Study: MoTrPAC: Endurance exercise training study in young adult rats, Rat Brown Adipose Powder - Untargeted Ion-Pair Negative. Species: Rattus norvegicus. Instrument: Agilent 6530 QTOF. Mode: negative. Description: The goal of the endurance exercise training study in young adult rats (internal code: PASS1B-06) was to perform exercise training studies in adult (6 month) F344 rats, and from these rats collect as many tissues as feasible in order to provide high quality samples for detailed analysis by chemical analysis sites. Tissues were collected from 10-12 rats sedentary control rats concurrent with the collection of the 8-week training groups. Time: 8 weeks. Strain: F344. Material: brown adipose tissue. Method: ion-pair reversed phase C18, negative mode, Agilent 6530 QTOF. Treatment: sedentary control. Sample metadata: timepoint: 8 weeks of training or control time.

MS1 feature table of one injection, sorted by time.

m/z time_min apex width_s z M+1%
698.984 10.66 2.3e3 5 - -
1129.987 10.66 2.2e3 4 1 58
945.985 10.66 2.2e3 3 - -
919.201 10.66 2.0e3 5 1 39
793.100 10.67 4.6e3 5 - -
708.124 10.67 3.9e3 5 1 34
771.119 10.67 3.1e3 4 - -
878.079 10.67 2.9e3 5 1 44
832.099 10.69 4.9e3 7 1 24
1061.064 10.71 6.0e3 7 - -
1142.132 10.71 3.4e3 5 - -
1146.042 10.71 2.6e3 9 1 53
904.105 10.71 2.5e3 4 - -
1037.174 10.72 3.6e3 5 - -
828.113 10.72 3.2e3 5 1 48
885.091 10.72 2.7e3 5 1 49
970.072 10.72 2.1e3 4 1 42
1002.201 10.74 4.0e3 4 2 69
1047.129 10.74 2.9e3 4 - -
910.160 10.74 2.9e3 4 - -
1013.693 10.74 2.6e3 4 - -
1057.045 10.79 5.8e3 6 - -
976.988 10.79 2.7e3 6 - -
719.907 10.86 4.1e3 8 - -
624.905 10.86 2.1e3 7 - -
889.862 10.86 2.1e3 7 - -
612.948 10.89 7.1e3 8 1 12
634.930 10.89 3.4e3 8 1 20
804.885 10.89 2.6e3 8 1 19
1034.969 10.89 2.1e3 6 1 42
744.084 10.91 4.2e3 6 1 32
750.134 10.91 3.5e3 8 1 33
735.152 10.91 2.4e3 6 - -
813.130 10.91 2.1e3 5 - -
713.169 10.92 9.6e3 6 1 28
1023.181 10.92 4.0e3 5 1 44
938.023 10.94 2.5e3 8 1 62
929.076 10.96 2.5e3 6 1 53
907.095 10.97 5.6e3 6 1 51
941.031 10.97 3.2e3 6 1 37
